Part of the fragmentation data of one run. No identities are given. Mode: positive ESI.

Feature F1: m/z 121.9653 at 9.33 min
(81.073 12)
(118.064 9)
(121.966 100)

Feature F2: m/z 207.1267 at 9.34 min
(124.087 15)
(125.070 9)
(148.087 21)
(150.067 13)
(150.106 7)
(165.112 77)
(166.096 8)
(189.143 7)
(190.098 11)
(207.124 100)

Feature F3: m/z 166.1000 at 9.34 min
(83.060 3)
(84.045 4)
(107.056 2)
(124.086 94)
(125.086 10)
(126.050 3)
(141.067 2)
(148.089 5)
(149.091 2)
(166.097 100)

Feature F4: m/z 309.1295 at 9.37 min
(98.983 11)
(140.067 8)
(184.891 8)
(195.209 6)
(225.182 8)
(292.202 8)
(307.169 5)
(309.129 100)

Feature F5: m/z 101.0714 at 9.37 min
(100.071 11)
(101.071 100)
(101.105 5)

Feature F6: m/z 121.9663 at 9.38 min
(106.067 4)
(121.966 100)

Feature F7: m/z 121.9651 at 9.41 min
(95.062 9)
(121.966 100)

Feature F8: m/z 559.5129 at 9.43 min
(81.072 10)
(87.045 12)
(149.130 7)
(266.289 7)
(342.778 13)
(395.202 9)
(457.277 10)
(515.324 9)
(556.556 10)
(559.521 100)

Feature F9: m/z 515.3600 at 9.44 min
(87.047 8)
(138.054 7)
(213.191 7)
(215.979 6)
(331.215 8)
(411.275 6)
(433.320 6)
(501.094 8)
(512.755 8)
(515.357 100)

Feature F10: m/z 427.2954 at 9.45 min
(201.122 53)
(260.971 50)
(278.220 100)
(285.134 66)
(300.032 61)
(359.213 66)
(371.148 92)
(372.168 76)
(425.302 79)

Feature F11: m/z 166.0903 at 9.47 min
(83.059 3)
(84.046 9)
(85.041 4)
(109.068 3)
(123.089 3)
(124.087 100)
(125.073 16)
(126.080 3)
(126.107 3)
(148.088 10)

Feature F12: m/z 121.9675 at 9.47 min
(95.084 10)
(121.966 100)

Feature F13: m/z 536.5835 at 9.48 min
(256.262 8)
(281.297 21)
(282.280 100)
(283.282 23)
(289.129 5)
(299.306 37)
(419.242 7)
(451.990 6)
(523.377 5)
(534.339 7)

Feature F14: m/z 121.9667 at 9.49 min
(94.061 6)
(121.965 100)

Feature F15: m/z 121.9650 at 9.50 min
(84.063 3)
(105.071 6)
(121.966 100)

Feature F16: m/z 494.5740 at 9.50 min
(98.986 55)
(268.293 53)
(269.273 55)
(269.294 64)
(301.742 62)
(375.210 89)
(436.276 58)
(441.816 68)
(492.516 57)
(492.552 100)

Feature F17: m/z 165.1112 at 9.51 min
(83.062 7)
(84.064 2)
(107.057 3)
(124.087 100)
(125.079 13)
(125.952 2)
(129.133 3)
(148.058 2)
(148.087 8)
(165.113 55)

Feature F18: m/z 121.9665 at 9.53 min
(75.088 5)
(84.061 3)
(121.966 100)

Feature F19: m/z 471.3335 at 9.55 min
(133.088 7)
(169.048 6)
(185.157 7)
(230.011 7)
(269.870 7)
(302.119 7)
(383.200 6)
(468.528 11)
(468.966 7)
(471.329 100)

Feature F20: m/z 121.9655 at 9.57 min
(83.064 4)
(121.966 100)

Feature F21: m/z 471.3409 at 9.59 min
(119.086 46)
(175.112 41)
(207.166 30)
(260.145 42)
(301.207 36)
(352.146 36)
(468.420 100)
(468.543 39)
(469.319 30)
(469.413 47)

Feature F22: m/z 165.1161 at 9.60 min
(82.067 7)
(83.060 12)
(84.046 4)
(124.087 100)
(125.069 10)
(125.088 6)
(133.058 3)
(147.098 4)
(148.084 5)
(165.113 67)

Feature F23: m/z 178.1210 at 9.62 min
(83.999 3)
(97.075 4)
(119.048 21)
(136.104 3)
(151.071 3)
(161.076 6)
(162.105 3)
(163.115 3)
(178.123 100)

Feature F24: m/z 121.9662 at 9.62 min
(80.939 3)
(107.050 4)
(121.965 100)

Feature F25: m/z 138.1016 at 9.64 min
(80.060 5)
(80.950 6)
(138.104 100)

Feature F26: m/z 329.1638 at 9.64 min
(124.086 45)
(179.105 52)
(188.999 40)
(207.124 100)
(260.094 47)
(277.117 42)
(283.143 55)
(286.332 65)
(327.208 63)
(327.251 70)

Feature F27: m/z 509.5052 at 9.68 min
(253.262 28)
(254.247 83)
(255.251 12)
(271.269 10)
(281.295 45)
(282.280 100)
(283.283 45)
(299.307 22)
(310.262 6)
(509.509 82)

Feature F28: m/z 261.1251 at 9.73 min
(90.979 100)
(158.962 38)
(201.059 44)
(218.128 51)

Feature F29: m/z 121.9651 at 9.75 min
(120.079 4)
(121.966 100)

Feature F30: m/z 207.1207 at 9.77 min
(95.087 10)
(124.085 21)
(125.049 11)
(126.073 11)
(140.973 11)
(142.141 9)
(165.113 34)
(166.107 14)
(179.155 9)
(207.125 100)

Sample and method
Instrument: maXis
Study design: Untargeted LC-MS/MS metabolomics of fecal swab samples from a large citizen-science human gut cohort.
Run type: blank
Study: AmericanGut3K dataset
